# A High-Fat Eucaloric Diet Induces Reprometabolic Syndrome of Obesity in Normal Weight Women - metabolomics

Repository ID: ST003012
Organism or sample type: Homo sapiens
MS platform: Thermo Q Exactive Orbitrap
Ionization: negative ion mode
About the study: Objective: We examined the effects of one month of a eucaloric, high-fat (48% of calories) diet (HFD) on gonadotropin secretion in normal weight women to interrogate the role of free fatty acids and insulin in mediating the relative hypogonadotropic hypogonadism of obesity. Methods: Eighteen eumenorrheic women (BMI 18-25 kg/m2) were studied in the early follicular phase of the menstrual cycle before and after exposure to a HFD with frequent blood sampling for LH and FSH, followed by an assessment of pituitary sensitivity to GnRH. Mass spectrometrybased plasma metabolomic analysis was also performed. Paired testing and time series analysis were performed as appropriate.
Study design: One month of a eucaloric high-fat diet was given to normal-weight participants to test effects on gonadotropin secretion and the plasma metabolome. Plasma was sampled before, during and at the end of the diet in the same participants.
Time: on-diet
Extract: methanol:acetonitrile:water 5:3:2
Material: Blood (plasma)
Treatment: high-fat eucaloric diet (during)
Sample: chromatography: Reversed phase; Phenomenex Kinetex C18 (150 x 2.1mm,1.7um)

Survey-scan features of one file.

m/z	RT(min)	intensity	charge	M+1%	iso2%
558.923	1.47	2.5e4	-	-	-
640.891	1.47	2.1e4	-	-	-
462.950	1.47	2.0e4	-	-	-
436.964	1.47	2.0e4	-	-	-
616.930	1.47	1.9e4	-	-	-
126.994	1.47	1.7e4	-	-	-
166.993	1.48	3.8e5	1	4	-
180.972	1.48	3.1e5	-	-	-
248.997	1.48	3.1e5	1	5	-
248.961	1.48	2.7e5	1	6	-
330.964	1.48	2.7e5	-	-	-
464.960	1.48	1.1e5	-	-	-
246.981	1.48	8.5e4	-	-	-
480.955	1.48	7.7e4	-	-	-
466.975	1.48	6.7e4	-	-	-
328.985	1.48	6.3e4	-	-	-
116.971	1.48	5.3e4	-	-	-
668.923	1.48	4.6e4	-	-	-
682.938	1.48	4.6e4	-	-	-
466.939	1.48	4.0e4	-	-	-
198.931	1.48	2.9e4	-	-	-
548.942	1.48	2.8e4	-	-	-
630.946	1.48	2.6e4	-	-	-
288.901	1.48	2.2e4	-	-	-
626.912	1.48	2.2e4	-	-	-
572.940	1.48	2.2e4	-	-	-
638.912	1.48	1.6e4	-	-	-
86.023	1.48	3.8e5	-	-	-
331.000	1.48	3.2e5	1	7	-
412.967	1.48	1.7e5	-	-	-
398.988	1.48	1.4e5	-	-	-
141.010	1.48	1.4e5	-	-	-
396.972	1.48	1.3e5	-	-	-
494.970	1.48	1.3e5	-	-	-
532.947	1.48	1.0e5	-	-	-
614.950	1.48	7.2e4	-	-	-
600.935	1.48	6.6e4	-	-	-
195.992	1.48	3.5e4	-	-	-
476.965	1.48	2.7e4	-	-	-
818.913	1.48	2.2e4	-	-	-
586.956	1.48	2.2e4	-	-	-
548.978	1.48	1.8e4	-	-	-
158.006	1.48	1.6e4	-	-	-
94.040	1.48	1.5e4	-	-	-
546.963	1.49	9.6e4	-	-	-
126.995	1.49	7.9e4	-	-	-
480.991	1.49	6.1e4	-	-	-
562.958	1.49	5.2e4	-	-	-
644.962	1.49	4.1e4	-	-	-
750.926	1.49	3.4e4	-	-	-
736.911	1.49	1.9e4	-	-	-
478.975	1.50	9.5e4	-	-	-
137.054	1.50	1.9e4	-	-	-
518.968	1.50	1.8e4	-	-	-
495.007	1.50	9.1e4	-	-	-
696.954	1.50	6.4e4	-	-	-
764.942	1.50	3.7e4	-	-	-
562.993	1.50	1.8e4	-	-	-
413.004	1.51	1.5e5	-	-	-
560.978	1.51	1.0e5	-	-	-
576.973	1.51	1.0e5	1	18	-
846.944	1.51	3.0e4	-	-	-
99.990	1.51	2.8e4	-	-	-
726.966	1.51	1.9e4	-	-	-
792.973	1.51	6.0e4	-	-	-
740.982	1.51	3.9e4	-	-	-
346.019	1.51	3.6e4	-	-	-
860.960	1.51	3.5e4	-	-	-
558.968	1.51	2.2e4	-	-	-
942.962	1.51	2.0e4	-	-	-
640.971	1.51	1.7e4	-	-	-
426.983	1.52	3.6e5	1	12	-
410.988	1.52	9.1e4	-	-	-
710.969	1.52	6.9e4	-	-	-
778.957	1.52	5.3e4	-	-	-
509.990	1.52	4.0e4	-	-	-
211.008	1.52	3.1e4	-	-	-
874.975	1.52	3.1e4	-	-	-
659.979	1.52	2.3e4	-	-	-
223.030	1.52	2.2e4	-	-	-
126.961	1.52	2.1e4	-	-	-
443.004	1.52	2.0e4	-	-	-
822.984	1.52	2.0e4	-	-	-
189.078	1.52	2.0e4	-	-	-
127.008	1.52	1.7e4	-	-	-
668.958	1.52	1.6e4	-	-	-
590.989	1.53	2.2e5	1	17	-
628.966	1.53	7.3e4	-	-	-
577.010	1.53	2.3e4	-	-	-
124.039	1.53	2.1e4	-	-	-
682.974	1.53	2.0e4	-	-	-
86.023	1.53	4.1e5	-	-	-
345.016	1.53	3.0e5	-	-	-
142.011	1.53	6.0e4	-	-	-
109.985	1.53	3.4e4	-	-	-
278.996	1.53	3.0e4	-	-	-
118.968	1.53	1.8e4	-	-	-
508.986	1.54	3.2e5	-	-	-
687.008	1.54	3.1e5	1	16	-
783.027	1.54	1.1e5	1	19	-
442.002	1.54	1.0e5	-	-	-
658.978	1.54	1.0e5	-	-	-
606.008	1.54	8.0e4	-	-	-
642.982	1.54	7.7e4	-	-	-
492.991	1.54	7.6e4	-	-	-
724.985	1.54	7.0e4	-	-	-
634.039	1.54	6.8e4	-	-	-
621.024	1.54	3.5e4	-	-	-
67.986	1.54	2.7e4	-	-	-
408.978	1.54	2.6e4	-	-	-
586.999	1.54	2.5e4	-	-	-
104.017	1.54	2.1e4	-	-	-
933.015	1.54	2.0e4	-	-	-
134.046	1.54	2.0e4	-	-	-
970.995	1.54	1.7e4	-	-	-
672.993	1.54	1.6e5	1	20	-
427.019	1.54	1.5e5	1	15	-
127.004	1.54	7.6e4	-	-	-
754.997	1.54	6.1e4	1	25	-
574.994	1.54	6.0e4	-	-	-
806.988	1.54	4.0e4	-	-	-
836.999	1.54	3.9e4	-	-	-
739.000	1.54	3.8e4	-	-	-
572.984	1.54	3.7e4	-	-	-
888.991	1.54	3.6e4	-	-	-
821.003	1.54	2.4e4	-	-	-
669.002	1.54	2.1e4	-	-	-
769.011	1.55	1.2e5	1	17	-
656.997	1.55	5.8e4	-	-	-
504.997	1.55	4.6e4	-	-	-
422.993	1.55	3.8e4	-	-	-
904.966	1.55	2.5e4	-	-	-
87.027	1.55	2.1e4	-	-	-
67.224	1.55	1.7e4	-	-	-
605.005	1.56	4.5e5	-	-	-
701.024	1.56	3.8e5	1	18	5
263.013	1.56	3.5e5	1	10	-
715.039	1.56	1.9e5	1	20	-
126.995	1.56	9.8e4	-	-	-
509.021	1.56	7.1e4	-	-	-
851.014	1.56	5.4e4	-	-	-
797.042	1.56	5.3e4	-	-	-
490.981	1.56	5.1e4	-	-	-
340.990	1.56	4.6e4	-	-	-
808.945	1.56	4.3e4	-	-	-
865.030	1.56	4.2e4	-	-	-
674.951	1.56	3.8e4	-	-	-
890.950	1.56	3.6e4	-	-	-
644.939	1.56	3.0e4	-	-	-
68.781	1.56	3.0e4	-	-	-
209.999	1.56	2.8e4	-	-	-
158.938	1.56	2.5e4	-	-	-
215.010	1.56	2.5e4	-	-	-
306.019	1.56	2.4e4	-	-	-
654.987	1.56	2.4e4	-	-	-
149.035	1.56	2.2e4	-	-	-
70.338	1.56	2.1e4	-	-	-
171.048	1.56	2.0e4	-	-	-
630.924	1.56	1.9e4	-	-	-
77.893	1.56	1.8e4	-	-	-
127.995	1.56	2.0e5	-	-	-
124.000	1.56	9.2e4	-	-	-
82.002	1.56	7.9e4	-	-	-
185.017	1.56	6.9e4	-	-	-
292.003	1.56	3.3e4	-	-	-
689.971	1.56	2.4e4	-	-	-
80.024	1.56	1.8e4	-	-	-
99.976	1.56	1.6e4	-	-	-
126.985	1.57	1.9e4	-	-	-
113.980	1.57	8.7e4	-	-	-
113.992	1.57	7.7e4	-	-	-
457.019	1.57	5.1e4	-	-	-
703.986	1.57	3.7e4	1	56	-
182.012	1.57	3.4e4	-	-	-
651.011	1.57	2.9e4	-	-	-
99.924	1.57	2.3e4	-	-	-
635.039	1.57	1.9e4	-	-	-
153.066	1.57	1.8e4	-	-	-
191.057	1.57	1.8e4	-	-	-
143.020	1.58	4.0e5	1	5	-
718.001	1.58	5.1e4	-	-	-
881.004	1.58	3.1e4	-	-	-
127.008	1.58	3.1e4	-	-	-
83.010	1.58	1.9e4	-	-	-
635.998	1.58	5.9e4	-	-	-
108.005	1.58	2.8e4	-	-	-
732.016	1.58	2.6e4	-	-	-
155.032	1.58	2.3e4	-	-	-
195.996	1.58	1.9e4	-	-	-
688.967	1.59	7.4e4	-	-	-
634.994	1.60	3.7e5	-	-	-
606.963	1.60	1.3e5	1	16	-
731.013	1.60	1.2e5	-	-	-
784.985	1.60	8.1e4	-	-	-
746.988	1.60	6.5e4	-	-	-
592.947	1.60	4.8e4	-	-	-
866.988	1.60	4.2e4	-	-	-
740.957	1.60	3.8e4	-	-	-
658.955	1.60	3.5e4	-	-	-
822.962	1.60	3.1e4	-	-	-
852.972	1.60	3.0e4	-	-	-
882.961	1.60	2.7e4	-	-	-
520.970	1.60	2.4e4	-	-	-
70.556	1.60	1.6e4	-	-	-
538.975	1.61	4.0e5	1	14	9
456.972	1.61	4.0e5	1	12	-
620.979	1.61	2.7e5	1	18	11
649.010	1.61	2.4e5	1	20	-
716.998	1.61	2.2e5	-	-	-
582.981	1.61	1.8e5	-	-	-
702.982	1.61	1.6e5	-	-	-
664.984	1.61	1.5e5	-	-	-
524.960	1.61	1.5e5	1	18	-
718.956	1.61	1.1e5	-	-	-
732.972	1.61	1.1e5	-	-	-
442.992	1.61	7.1e4	-	-	-
799.001	1.61	6.9e4	-	-	-
814.976	1.61	5.7e4	-	-	-
800.959	1.61	5.1e4	-	-	-
770.970	1.61	5.0e4	-	-	-
748.946	1.61	4.4e4	-	-	-
576.952	1.61	4.3e4	-	-	-
636.994	1.61	3.7e4	-	-	-
813.016	1.61	3.6e4	-	-	-
726.943	1.61	3.5e4	-	-	-
502.975	1.61	3.4e4	-	-	-
590.967	1.61	3.1e4	-	-	-
494.950	1.61	3.0e4	-	-	-
524.996	1.61	3.0e4	-	-	-
718.998	1.61	2.7e4	-	-	-
896.978	1.61	2.7e4	-	-	-
588.958	1.61	1.9e4	-	-	-
650.968	1.61	1.6e5	1	19	18
129.004	1.61	1.6e5	-	-	-
227.101	1.61	5.7e4	-	-	-
704.941	1.61	5.5e4	-	-	-
140.971	1.61	5.1e4	-	-	-
508.965	1.61	3.9e4	-	-	-
556.947	1.61	3.3e4	-	-	-
501.981	1.61	3.1e4	-	-	-
816.933	1.61	2.4e4	-	-	-
121.051	1.61	2.1e4	-	-	-
195.038	1.61	1.8e4	-	-	-
109.003	1.61	1.7e4	-	-	-
100.998	1.62	3.5e5	-	-	-
99.990	1.62	6.2e4	-	-	-
124.014	1.62	5.1e4	-	-	-
76.003	1.62	3.6e4	-	-	-
584.979	1.62	2.7e4	-	-	-
828.991	1.62	2.7e4	-	-	-
636.953	1.63	1.3e5	1	17	16
390.982	1.63	8.0e4	-	-	-
375.973	1.63	6.2e4	-	-	-
733.975	1.63	2.1e4	-	-	-
720.955	1.63	1.8e4	-	-	-
97.026	1.63	1.5e4	-	-	-
486.962	1.63	2.7e5	1	13	16
500.978	1.63	2.4e5	-	-	-
568.965	1.63	2.3e5	1	16	17
554.949	1.63	1.9e5	-	-	-
442.957	1.63	1.5e5	1	14	-
389.989	1.63	1.1e5	-	-	-
622.937	1.63	8.2e4	-	-	-
458.968	1.63	4.6e4	-	-	-
786.944	1.63	3.8e4	-	-	-
690.926	1.63	3.4e4	-	-	-
680.958	1.63	3.3e4	-	-	-
510.980	1.63	2.5e4	-	-	-
583.984	1.63	2.5e4	-	-	-
506.955	1.63	2.4e4	-	-	-
674.928	1.63	1.9e4	-	-	-
666.943	1.64	6.6e4	-	-	-
734.929	1.64	4.8e4	-	-	-
140.997	1.64	4.5e4	-	-	-
141.034	1.64	4.1e4	-	-	-
239.997	1.64	3.8e4	-	-	-
762.961	1.64	2.4e4	-	-	-
598.955	1.65	5.4e4	-	-	-
720.915	1.65	3.7e4	-	-	-
526.956	1.65	2.6e4	-	-	-
336.971	1.66	4.3e5	1	8	13
418.975	1.66	3.5e5	1	11	15
360.954	1.66	2.9e5	-	-	-
472.946	1.66	2.5e5	1	9	17
458.931	1.66	1.4e5	-	-	-
540.934	1.66	1.4e5	-	-	-
502.936	1.66	1.3e5	-	-	-
570.924	1.66	1.3e5	-	-	-
248.961	1.66	1.3e5	-	-	-
346.974	1.66	1.2e5	-	-	-
584.939	1.66	1.2e5	-	-	-
278.987	1.66	1.1e5	-	-	-
360.990	1.66	1.0e5	-	-	-
556.908	1.66	9.5e4	-	-	-
428.941	1.66	8.6e4	-	-	-
376.965	1.66	8.4e4	-	-	-
652.927	1.66	8.1e4	-	-	-
196.983	1.66	7.9e4	-	-	-
444.951	1.66	7.7e4	-	-	-
516.952	1.66	7.6e4	-	-	-
526.918	1.66	7.5e4	-	-	-
510.944	1.66	6.3e4	-	-	-
414.962	1.66	6.1e4	-	-	-
428.977	1.66	5.9e4	-	-	-
638.911	1.66	5.2e4	-	-	-
240.992	1.66	5.0e4	-	-	-
608.921	1.66	4.3e4	-	-	-
594.884	1.66	4.0e4	-	-	-
510.923	1.66	3.9e4	-	-	-
668.901	1.66	3.7e4	-	-	-
600.913	1.66	3.6e4	-	-	-
592.926	1.66	2.8e4	-	-	-
412.946	1.66	2.7e4	-	-	-
578.910	1.66	2.7e4	-	-	-
586.938	1.66	2.7e4	-	-	-
504.934	1.66	2.7e4	-	-	-
480.934	1.66	2.6e4	-	-	-
542.931	1.66	2.6e4	-	-	-
158.006	1.66	2.4e4	-	-	-
215.128	1.66	2.4e4	-	-	-
173.006	1.66	1.8e4	-	-	-
322.956	1.66	4.3e5	1	7	14
390.943	1.66	3.5e5	1	10	15
278.950	1.66	3.0e5	-	-	-
180.972	1.66	2.0e5	-	-	-
376.928	1.66	1.8e5	-	-	-
420.933	1.66	1.6e5	-	-	-
434.949	1.66	1.3e5	-	-	-
488.920	1.66	1.1e5	-	-	-
346.938	1.66	1.1e5	-	-	-
264.971	1.66	1.0e5	-	-	-
362.948	1.66	9.3e4	-	-	-
332.959	1.66	9.3e4	-	-	-
444.915	1.66	7.6e4	-	-	-
542.892	1.66	5.5e4	-	-	-
430.936	1.66	5.4e4	-	-	-
624.895	1.66	4.7e4	-	-	-
586.898	1.66	4.4e4	-	-	-
654.885	1.66	3.8e4	-	-	-
518.910	1.66	3.6e4	-	-	-
112.980	1.66	3.5e4	-	-	-
490.917	1.66	3.1e4	-	-	-
512.902	1.66	3.1e4	-	-	-
496.908	1.66	3.0e4	-	-	-
414.925	1.66	2.8e4	-	-	-
112.988	1.66	2.8e4	-	-	-
512.881	1.66	2.5e4	-	-	-
342.949	1.66	2.4e4	-	-	-
262.955	1.66	2.3e4	-	-	-
436.946	1.66	2.3e4	-	-	-
112.988	1.66	2.2e4	-	-	-
580.868	1.66	2.2e4	-	-	-
356.964	1.66	2.2e4	-	-	-
137.995	1.66	1.5e4	-	-	-
308.940	1.67	2.9e5	-	-	-
210.962	1.67	2.8e5	-	-	-
406.917	1.67	1.6e5	-	-	-
254.968	1.67	1.2e5	-	-	-
352.946	1.67	9.0e4	-	-	-
474.905	1.67	7.4e4	-	-	-
446.910	1.67	4.5e4	-	-	-
504.895	1.67	4.4e4	-	-	-
318.943	1.67	4.3e4	-	-	-
460.926	1.67	4.3e4	-	-	-
422.931	1.67	4.0e4	-	-	-
416.920	1.67	3.9e4	-	-	-
572.882	1.67	3.5e4	-	-	-
332.922	1.67	3.5e4	-	-	-
408.915	1.67	3.4e4	-	-	-
430.899	1.67	3.0e4	-	-	-
476.901	1.67	2.9e4	-	-	-
112.981	1.67	2.7e4	-	-	-
528.876	1.67	2.6e4	-	-	-
482.892	1.67	2.5e4	-	-	-
414.905	1.67	2.5e4	-	-	-
256.966	1.67	2.1e4	-	-	-
99.007	1.67	2.1e4	-	-	-
330.943	1.67	2.0e4	-	-	-
626.853	1.67	1.8e4	-	-	-
532.925	1.67	1.7e4	-	-	-
294.924	1.67	1.9e5	-	-	-
76.987	1.67	1.3e5	-	-	-
392.902	1.67	1.1e5	-	-	-
362.912	1.67	9.8e4	-	-	-
348.933	1.67	9.5e4	-	-	-
460.889	1.67	5.8e4	-	-	-
378.923	1.67	5.5e4	-	-	-
436.907	1.67	4.0e4	-	-	-
310.938	1.67	4.0e4	-	-	-
490.879	1.67	3.7e4	-	-	-
558.866	1.67	3.3e4	-	-	-
340.928	1.67	3.0e4	-	-	-
346.917	1.67	2.6e4	-	-	-
106.013	1.67	1.9e4	-	-	-
114.979	1.68	1.4e5	-	-	-
240.952	1.68	1.1e5	-	-	-
338.930	1.68	1.1e5	-	-	-
280.945	1.68	7.3e4	-	-	-
182.967	1.68	7.3e4	-	-	-
432.894	1.68	4.3e4	-	-	-
